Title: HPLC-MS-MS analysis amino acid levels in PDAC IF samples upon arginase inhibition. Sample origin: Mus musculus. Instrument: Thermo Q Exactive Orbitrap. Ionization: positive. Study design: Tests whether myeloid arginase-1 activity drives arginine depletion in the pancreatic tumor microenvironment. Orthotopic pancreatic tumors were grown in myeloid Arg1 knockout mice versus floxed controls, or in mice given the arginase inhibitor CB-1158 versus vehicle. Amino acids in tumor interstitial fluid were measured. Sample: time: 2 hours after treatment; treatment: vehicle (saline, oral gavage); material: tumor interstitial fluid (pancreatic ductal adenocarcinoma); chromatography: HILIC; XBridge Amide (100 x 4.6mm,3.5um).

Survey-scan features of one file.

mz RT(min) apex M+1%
278.9552 9.27 2.1e5 -
178.0586 9.27 2.1e5 -
360.9014 9.27 1.9e5 -
260.9336 9.27 1.8e5 -
447.1075 9.27 1.8e5 -
326.9046 9.27 1.8e5 -
330.9559 9.27 1.7e5 -
150.0136 9.27 1.6e5 -
450.9356 9.27 1.6e5 -
202.9568 9.27 1.4e5 -
360.9572 9.27 1.4e5 -
252.9234 9.27 1.3e5 -
442.9599 9.27 1.2e5 -
75.2352 9.27 9.0e4 -
187.0695 9.29 2.8e5 -
106.9504 9.29 2.4e5 -
254.9405 9.29 2.0e5 -
201.6278 9.29 1.6e5 -
146.9254 9.29 1.6e5 -
204.3234 9.29 1.5e5 -
120.3482 9.29 1.1e5 -
188.9532 9.32 4.1e5 -
262.9247 9.32 3.5e5 -
216.9844 9.32 3.4e5 -
366.9985 9.32 2.6e5 -
232.9796 9.32 2.4e5 -
148.0843 9.32 1.2e5 -
390.9359 9.34 6.5e5 -
342.9298 9.34 3.7e5 -
434.9616 9.34 3.4e5 -
265.1113 9.34 3.4e5 -
314.9823 9.34 2.4e5 -
286.9519 9.34 2.1e5 -
180.8941 9.34 1.2e5 -
352.9592 9.37 5.2e5 -
209.0514 9.37 2.5e5 -
71.2418 9.37 1.6e5 -
274.9896 9.37 1.5e5 -
61.0398 9.37 9.5e4 -
67.2484 9.39 4.5e5 -
186.9791 9.39 3.7e5 -
472.9390 9.39 3.6e5 -
104.9851 9.39 3.5e5 -
424.9330 9.39 2.9e5 -
200.0405 9.39 2.4e5 -
105.0455 9.39 2.0e5 -
419.9915 9.39 1.9e5 -
105.4942 9.39 1.8e5 -
344.9270 9.39 1.4e5 -
154.0204 9.39 1.2e5 -
320.9686 9.39 9.8e4 -
91.7423 9.39 7.0e4 -
134.0186 9.41 7.0e5 -
185.8084 9.41 5.5e5 -
62.9818 9.41 5.1e5 -
104.4921 9.41 3.6e5 -
187.0224 9.41 3.6e5 -
268.8450 9.41 3.1e5 -
105.0383 9.41 3.0e5 -
142.9383 9.41 2.6e5 -
148.0228 9.41 2.4e5 -
120.0031 9.41 2.3e5 -
258.0692 9.41 1.4e5 -
492.9315 9.41 9.3e4 -
136.0061 9.41 8.3e4 -
97.0760 9.41 6.6e4 -
65.0129 9.44 3.1e5 -
160.0342 9.44 2.1e5 -
104.9624 9.44 1.7e5 -
174.0137 9.44 1.5e5 -
183.9647 9.44 1.2e5 -
63.7778 9.44 1.1e5 -
105.0103 9.44 1.1e5 -
105.0162 9.44 1.0e5 -
192.1590 9.44 7.9e4 -
164.9204 9.46 6.5e5 -
187.0830 9.46 5.4e5 -
246.9232 9.46 4.0e5 -
328.9530 9.46 3.8e5 -
269.0456 9.46 2.8e5 -
104.9794 9.46 2.7e5 -
328.9263 9.46 2.6e5 -
298.0241 9.46 2.1e5 -
354.0080 9.46 2.0e5 -
410.9290 9.46 1.7e5 -
105.0664 9.46 1.1e5 -
356.9928 9.46 1.1e5 -
318.9536 9.46 1.0e5 -
62.4858 9.46 7.5e4 -
269.0175 9.49 7.2e5 -
269.1488 9.49 4.5e5 -
186.9769 9.49 2.9e5 -
176.0657 9.49 2.7e5 -
147.0156 9.49 2.2e5 -
216.0217 9.49 2.0e5 -
108.2495 9.49 1.7e5 -
269.1167 9.49 1.6e5 -
200.9749 9.49 1.2e5 -
244.0521 9.49 1.2e5 -
433.3159 9.49 1.0e5 -
149.0184 9.49 9.1e4 -
186.9082 9.51 3.8e5 -
268.8484 9.51 2.8e5 -
136.0480 9.51 2.8e5 -
78.0313 9.51 2.0e5 -
190.0021 9.51 1.2e5 -
100.0755 9.51 6.5e4 -
87.7489 9.53 2.3e5 -
463.0140 9.53 2.2e5 -
284.0091 9.53 1.6e5 -
350.7744 9.53 1.3e5 -
327.9593 9.53 1.0e5 -
350.9777 9.56 6.5e5 -
188.1933 9.56 5.3e5 -
105.4952 9.56 3.9e5 -
271.0600 9.56 3.5e5 -
266.9597 9.56 3.2e5 -
255.9860 9.56 2.6e5 -
206.0395 9.56 2.3e5 -
371.8839 9.56 8.0e4 -
351.0231 9.58 7.1e5 -
217.0053 9.58 5.5e5 -
185.8094 9.58 5.3e5 -
266.9527 9.58 5.3e5 -
271.0669 9.58 5.0e5 -
104.4925 9.58 3.9e5 -
347.9544 9.58 2.2e5 -
354.0871 9.58 2.1e5 -
121.9742 9.58 2.1e5 -
436.0111 9.58 2.0e5 -
337.9885 9.58 1.6e5 -
64.2551 9.58 1.6e5 -
145.2000 9.58 1.1e5 -
62.4864 9.58 9.5e4 -
146.8437 9.58 9.1e4 -
351.0183 9.60 6.3e5 -
187.0855 9.60 4.8e5 -
186.9650 9.60 4.5e5 -
433.0273 9.60 4.3e5 -
105.0306 9.60 4.1e5 -
268.9468 9.60 3.7e5 -
146.0235 9.60 2.4e5 -
104.9634 9.60 2.2e5 -
164.0291 9.60 2.1e5 -
433.0431 9.60 2.1e5 -
268.8768 9.60 1.8e5 -
166.0166 9.60 1.4e5 -
350.9268 9.60 1.1e5 -
104.9858 9.63 4.3e5 -
105.0034 9.63 2.7e5 -
123.0027 9.63 1.6e5 -
351.2296 9.63 1.5e5 -
381.0113 9.65 3.1e5 -
247.0037 9.65 1.6e5 -
123.0843 9.65 7.5e4 -
67.2483 9.67 4.7e5 -
268.9742 9.67 4.5e5 -
187.0109 9.67 3.5e5 -
146.0246 9.67 3.2e5 -
269.0260 9.67 3.2e5 -
106.0391 9.67 3.0e5 -
187.0447 9.67 2.9e5 -
76.4792 9.67 7.7e4 -
490.9620 9.70 6.6e5 -
146.0130 9.70 3.6e5 -
269.0482 9.70 2.8e5 -
268.9655 9.70 1.9e5 -
178.9926 9.70 1.0e5 -
145.9570 9.70 9.5e4 -
146.0386 9.70 9.0e4 -
123.9714 9.70 8.4e4 -
380.0274 9.70 7.5e4 -
269.1196 9.72 1.1e5 -
104.9542 9.74 5.4e5 -
268.8428 9.74 3.6e5 -
146.0133 9.74 3.0e5 -
268.8804 9.74 1.3e5 -
222.0545 9.74 1.1e5 -
327.9597 9.74 9.4e4 -
64.2556 9.74 7.1e4 -
187.0083 9.77 5.8e5 -
228.9830 9.77 2.4e5 -
272.0059 9.77 2.4e5 -
492.9589 9.77 2.1e5 -
266.9452 9.77 2.1e5 -
132.0031 9.77 1.9e5 -
186.9381 9.77 8.6e4 -
69.0447 9.77 6.4e4 -
89.9682 9.77 6.1e4 -
188.1896 9.79 3.7e5 -
185.8117 9.79 3.2e5 -
271.0613 9.79 3.1e5 -
186.9735 9.79 2.0e5 -
258.0690 9.79 1.3e5 -
145.9976 9.79 7.3e4 -
105.0035 9.82 3.6e5 -
162.0498 9.82 2.5e5 -
314.9823 9.82 8.8e4 -
212.9717 9.82 8.4e4 -
104.9807 9.84 4.2e5 -
269.0533 9.84 2.3e5 -
186.9596 9.84 1.4e5 -
269.1568 9.84 1.3e5 -
104.9974 9.86 6.3e5 -
268.8403 9.86 2.4e5 -
229.1405 9.86 1.9e5 -
146.0264 9.86 1.3e5 -
145.1998 9.86 9.0e4 -
186.9240 9.89 1.3e5 -
472.9960 9.91 1.8e5 -
271.9725 9.91 9.3e4 -
64.0342 9.91 8.8e4 -
410.9559 9.93 3.5e5 -
105.4955 9.93 3.4e5 -
105.0457 9.93 2.5e5 -
354.0848 9.93 1.8e5 -
347.9562 9.93 1.6e5 -
188.1875 9.93 1.2e5 -
450.9575 9.93 1.0e5 -
105.0672 9.93 8.6e4 -
469.3269 9.96 1.3e5 -
269.1167 9.96 1.1e5 -
244.9596 9.96 8.1e4 -
268.9741 9.98 2.9e5 -
266.9584 9.98 2.9e5 -
485.9851 9.98 2.5e5 -
186.9073 9.98 2.3e5 -
105.4965 9.98 2.1e5 -
497.9660 9.98 2.0e5 -
268.9487 9.98 1.7e5 -
150.9766 9.98 1.2e5 -
284.9932 9.98 1.2e5 -
220.9411 9.98 1.1e5 -
434.9834 10.00 5.6e5 -
144.9846 10.00 2.7e5 -
104.9987 10.00 2.6e5 -
129.9567 10.00 1.9e5 -
187.0136 10.00 1.4e5 -
130.9576 10.00 9.6e4 -
104.4944 10.03 2.2e5 -
146.0138 10.03 2.1e5 -
104.0082 10.03 1.9e5 -
105.0391 10.03 1.8e5 -
187.0176 10.03 1.4e5 -
466.9493 10.03 8.6e4 -
105.0050 10.05 2.5e5 -
187.0256 10.05 2.3e5 -
164.9478 10.05 2.2e5 -
328.9351 10.05 2.0e5 -
492.9409 10.05 1.8e5 -
189.9694 10.05 9.9e4 -
104.9735 10.05 6.8e4 -
162.9506 10.08 7.1e5 -
376.9410 10.08 4.5e5 -
147.9978 10.08 3.2e5 -
390.9932 10.08 2.4e5 -
286.9512 10.08 2.2e5 -
410.9389 10.08 1.8e5 -
376.9662 10.08 1.2e5 -
306.9531 10.08 9.9e4 -
187.0695 10.08 9.8e4 -
480.9253 10.08 9.3e4 -
107.9666 10.08 8.4e4 -
432.9200 10.08 8.1e4 -
268.9148 10.10 4.3e5 -
294.9381 10.10 3.8e5 -
202.9432 10.10 3.2e5 -
332.9513 10.10 2.9e5 -
350.9180 10.10 2.4e5 -
121.9742 10.10 2.2e5 -
398.9230 10.10 2.0e5 -
458.9443 10.10 2.0e5 -
305.0000 10.10 1.8e5 -
414.9540 10.10 1.3e5 -
436.9621 10.10 1.3e5 -
329.0064 10.10 1.3e5 -
293.0085 10.10 9.9e4 -
411.0092 10.10 8.9e4 -
306.9765 10.10 7.8e4 -
310.9308 10.10 6.9e4 -
120.9616 10.10 5.5e4 -
171.0210 10.10 5.1e4 -
344.9839 10.12 6.4e5 13
426.9866 10.12 4.1e5 -
134.0686 10.12 3.2e5 -
246.9329 10.12 2.8e5 -
267.2155 10.12 1.9e5 -
167.0579 10.12 1.4e5 -
289.9747 10.12 1.3e5 -
204.9403 10.12 1.2e5 -
270.9120 10.12 1.2e5 -
152.0218 10.12 1.2e5 -
128.9582 10.12 1.1e5 -
250.1776 10.12 9.9e4 -
178.9925 10.12 9.7e4 -
162.0758 10.12 8.3e4 -
224.9509 10.12 6.5e4 -
308.9068 10.12 6.5e4 -
236.9979 10.12 5.0e4 -
94.0524 10.12 4.5e4 -
126.1024 10.15 3.9e5 -
266.9226 10.15 2.6e5 -
249.0450 10.15 2.3e5 -
272.9566 10.15 2.1e5 -
180.9782 10.15 2.0e5 -
316.9202 10.15 1.9e5 -
241.0308 10.15 1.9e5 -
247.0037 10.15 1.9e5 -
283.0184 10.15 1.8e5 -
324.9069 10.15 1.3e5 -
360.9576 10.15 1.2e5 -
304.0072 10.15 1.1e5 -
266.1511 10.15 1.0e5 -
392.9152 10.15 8.9e4 -
261.0367 10.15 8.5e4 -
371.9773 10.15 6.8e4 -
178.9247 10.15 6.7e4 -
265.1115 10.15 6.5e4 -
406.9093 10.15 6.3e4 -
442.9606 10.15 6.2e4 -
271.0268 10.15 5.7e4 -
274.9898 10.15 5.6e4 -
330.0723 10.15 5.4e4 -
227.0164 10.15 4.4e4 -
286.8861 10.15 3.4e4 -
95.0603 10.17 5.8e5 -
207.9718 10.17 4.1e5 -
168.9458 10.17 3.9e5 -
226.9300 10.17 2.6e5 -
122.9453 10.17 2.4e5 -
146.9253 10.17 2.3e5 -
234.9174 10.17 2.2e5 -
183.9743 10.17 2.0e5 -
186.9120 10.17 1.6e5 -
284.8884 10.17 1.5e5 -
302.9733 10.17 1.2e5 -
113.0838 10.17 1.2e5 -
296.9176 10.17 1.2e5 -
206.0271 10.17 1.1e5 -
310.9123 10.17 1.1e5 -
250.8913 10.17 9.9e4 -
318.8994 10.17 9.9e4 -
258.9357 10.17 9.4e4 -
378.9201 10.17 8.0e4 -
332.8942 10.17 7.0e4 -
348.9253 10.17 7.0e4 -
366.8910 10.17 6.7e4 -
270.8941 10.17 6.6e4 -
120.9402 10.17 6.5e4 -
274.9358 10.17 6.3e4 -
323.0019 10.17 6.0e4 -
380.8997 10.17 5.3e4 -
220.9143 10.17 5.1e4 -
160.9583 10.17 4.8e4 -
288.9302 10.17 4.7e4 -
120.0556 10.17 4.3e4 -
414.8968 10.17 4.1e4 -
248.9120 10.17 4.0e4 -
124.9373 10.17 3.8e4 -
188.9088 10.17 3.6e4 -
204.2260 10.19 2.7e5 -
211.2729 10.19 2.5e5 -
226.9042 10.19 9.9e4 -
267.9929 10.19 6.5e4 -
244.8701 10.19 5.2e4 -
153.0631 10.22 9.5e4 -
96.9217 10.24 4.3e5 -
98.9186 10.24 1.2e5 -
80.9537 10.24 6.6e4 -
247.9644 10.24 6.1e4 -
243.0263 10.24 5.1e4 -
286.9421 10.24 5.0e4 -
222.8883 10.24 4.2e4 -
449.2863 10.24 3.6e4 -
320.9744 10.24 3.5e4 -
142.9479 10.27 6.7e5 -
184.9197 10.27 1.4e5 -
278.0630 10.27 9.0e4 -
123.0843 10.27 6.4e4 -
305.9485 10.27 5.5e4 -
83.0628 10.27 4.1e4 -
265.9305 10.27 3.3e4 -
263.9383 10.27 3.0e4 -
138.9063 10.27 3.0e4 -
202.8858 10.29 7.8e4 -
308.8496 10.29 3.7e4 -
220.9705 10.29 3.3e4 -
300.8623 10.29 2.9e4 -
142.0311 10.32 3.3e4 -
449.0763 10.37 4.3e4 -
200.8936 10.37 3.5e4 -
260.8439 10.37 3.1e4 -
160.9012 10.39 4.2e5 -
180.9037 10.39 2.1e5 -
217.1043 10.39 1.4e5 -
427.0941 10.39 1.1e5 -
327.0085 10.39 4.3e4 -
136.9141 10.39 3.6e4 -
245.1145 10.39 3.5e4 -
281.9041 10.39 3.1e4 -
